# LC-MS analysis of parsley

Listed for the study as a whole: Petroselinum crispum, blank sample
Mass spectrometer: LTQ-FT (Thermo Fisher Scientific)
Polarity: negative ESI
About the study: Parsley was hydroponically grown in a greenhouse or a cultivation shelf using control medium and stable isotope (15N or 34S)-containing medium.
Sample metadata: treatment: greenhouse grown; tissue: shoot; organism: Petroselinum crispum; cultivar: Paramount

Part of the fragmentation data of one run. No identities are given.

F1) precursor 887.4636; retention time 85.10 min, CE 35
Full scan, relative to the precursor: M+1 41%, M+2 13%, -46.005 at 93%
279.115 | 8; 398.263 | 22; 473.437 | 23; 497.483 | 32; 558.536 | 25; 686.427 | 8; 716.321 | 20; 752.418 | 20; 755.667 | 52; 764.609 | 10; 781.078 | 100; 825.815 | 13; 841.696 | 17; 842.320 | 10; 843.859 | 15; 852.521 | 71; 869.848 | 22; 870.843 | 21

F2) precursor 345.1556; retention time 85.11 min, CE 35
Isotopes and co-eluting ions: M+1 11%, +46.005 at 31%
112.955 | 11; 159.013 | 15; 160.042 | 4; 160.995 | 65; 180.957 | 3; 183.122 | 100; 207.167 | 3; 239.282 | 3; 241.110 | 3; 243.308 | 3; 247.202 | 2; 259.084 | 5; 267.054 | 3; 269.259 | 2; 271.003 | 11; 273.194 | 3; 277.174 | 4; 283.124 | 5; 285.148 | 7; 287.194 | 6; 299.142 | 19; 300.703 | 26; 302.302 | 2; 316.394 | 3; 317.109 | 11; 326.353 | 12; 327.339 | 71; 328.284 | 3; 329.356 | 4

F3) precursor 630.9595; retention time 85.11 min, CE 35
201.079 | 20; 255.244 | 8; 280.352 | 23; 281.326 | 7; 299.173 | 6; 319.096 | 10; 331.221 | 38; 359.136 | 7; 369.322 | 8; 381.211 | 83; 388.296 | 10; 403.445 | 8; 410.147 | 12; 430.831 | 27; 432.333 | 12; 442.986 | 17; 475.018 | 13; 485.529 | 11; 486.311 | 8; 495.553 | 11; 499.187 | 11; 507.487 | 9; 527.658 | 19; 532.378 | 12; 556.967 | 6; 558.098 | 14; 561.997 | 10; 563.149 | 100; 569.134 | 7; 570.259 | 6; 586.581 | 40; 587.346 | 32; 593.386 | 14; 594.888 | 9; 612.102 | 20; 612.712 | 9

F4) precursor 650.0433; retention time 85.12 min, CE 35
316.365 | 53; 331.382 | 23; 364.416 | 15; 397.162 | 20; 412.887 | 20; 431.064 | 21; 434.046 | 21; 440.517 | 19; 447.432 | 32; 458.731 | 19; 465.327 | 38; 493.276 | 26; 505.338 | 39; 507.436 | 13; 511.286 | 21; 518.191 | 24; 519.442 | 15; 547.700 | 12; 551.626 | 23; 569.434 | 21; 581.755 | 25; 585.310 | 18; 587.659 | 61; 588.603 | 52; 589.476 | 30; 590.207 | 20; 605.253 | 79; 606.236 | 100; 612.779 | 33; 613.510 | 22; 614.457 | 17; 616.302 | 21; 621.201 | 15; 631.186 | 76; 631.963 | 98; 632.851 | 25

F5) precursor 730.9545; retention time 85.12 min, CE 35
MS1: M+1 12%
219.118 | 35; 241.236 | 70; 269.004 | 65; 281.146 | 85; 381.244 | 100; 401.028 | 41; 413.441 | 41; 436.354 | 41; 447.367 | 63; 455.663 | 57; 480.807 | 48; 505.470 | 35; 519.345 | 38; 525.161 | 53; 531.301 | 79; 535.741 | 40; 537.436 | 32; 559.738 | 41; 587.311 | 67; 629.398 | 81; 630.405 | 34; 641.540 | 56; 642.636 | 78; 645.483 | 46; 670.681 | 55; 683.542 | 52; 686.701 | 42; 691.018 | 48; 695.413 | 62; 707.516 | 45; 708.771 | 39; 710.836 | 29; 712.582 | 92; 713.330 | 32; 716.225 | 63; 727.053 | 55

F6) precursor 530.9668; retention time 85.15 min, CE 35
169.081 | 15; 218.230 | 9; 219.022 | 10; 231.140 | 16; 232.153 | 8; 241.048 | 16; 272.064 | 21; 281.059 | 33; 284.914 | 24; 330.855 | 63; 335.416 | 10; 337.380 | 11; 339.320 | 34; 342.307 | 14; 353.086 | 9; 381.209 | 12; 385.285 | 11; 386.291 | 15; 394.967 | 23; 434.323 | 14; 441.147 | 23; 446.128 | 9; 467.440 | 9; 479.027 | 8; 480.286 | 81; 481.465 | 10; 486.397 | 57; 487.329 | 100; 494.477 | 10; 496.220 | 11; 497.693 | 18; 498.580 | 9; 500.068 | 10; 511.952 | 16; 514.944 | 17; 519.005 | 10

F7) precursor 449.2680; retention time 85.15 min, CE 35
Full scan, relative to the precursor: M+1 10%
281.275 | 100; 384.809 | 3; 405.013 | 3; 429.031 | 2; 431.314 | 6

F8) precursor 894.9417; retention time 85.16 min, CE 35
323.067 | 2; 339.086 | 4; 501.468 | 2; 583.204 | 3; 638.808 | 3; 641.575 | 3; 662.431 | 3; 663.253 | 3; 775.415 | 6; 777.452 | 2; 812.061 | 4; 823.004 | 3; 826.511 | 2; 831.018 | 100; 850.708 | 11; 851.475 | 2; 853.028 | 3; 859.298 | 5; 875.016 | 8; 876.656 | 5

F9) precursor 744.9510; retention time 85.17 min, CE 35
255.241 | 12; 279.331 | 18; 414.175 | 4; 415.327 | 6; 489.836 | 4; 507.298 | 65; 508.266 | 100; 509.391 | 4; 680.946 | 60; 724.347 | 2; 726.827 | 3

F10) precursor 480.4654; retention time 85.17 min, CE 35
255.278 | 100; 281.037 | 5; 331.016 | 9; 353.404 | 2; 449.192 | 3; 460.025 | 2; 463.240 | 9; 464.389 | 3

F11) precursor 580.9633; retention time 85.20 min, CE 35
269.195 | 22; 281.178 | 17; 285.164 | 14; 312.808 | 10; 319.125 | 17; 331.097 | 23; 337.101 | 10; 357.019 | 29; 381.112 | 100; 382.157 | 22; 387.275 | 15; 413.048 | 14; 424.452 | 16; 431.323 | 16; 476.307 | 11; 488.143 | 21; 492.692 | 32; 495.225 | 22; 501.492 | 22; 506.436 | 11; 513.111 | 13; 517.288 | 43; 519.483 | 16; 520.433 | 17; 521.472 | 25; 522.760 | 14; 523.544 | 12; 533.807 | 15; 535.267 | 39; 536.495 | 44; 537.361 | 29; 539.711 | 13; 542.372 | 17; 544.205 | 39; 562.501 | 39; 563.618 | 43

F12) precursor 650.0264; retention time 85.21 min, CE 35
291.148 | 23; 296.844 | 17; 315.279 | 8; 319.133 | 12; 361.358 | 8; 363.433 | 17; 385.086 | 10; 392.832 | 20; 461.199 | 14; 463.695 | 14; 481.054 | 15; 487.790 | 15; 502.215 | 12; 531.436 | 9; 553.607 | 16; 559.042 | 14; 561.458 | 10; 563.390 | 16; 565.629 | 14; 569.494 | 12; 581.436 | 14; 587.220 | 8; 589.589 | 29; 590.562 | 40; 591.852 | 12; 595.341 | 9; 604.775 | 30; 605.691 | 88; 606.298 | 54; 607.497 | 32; 611.211 | 9; 613.423 | 9; 617.227 | 11; 627.060 | 15; 631.519 | 100; 632.479 | 28
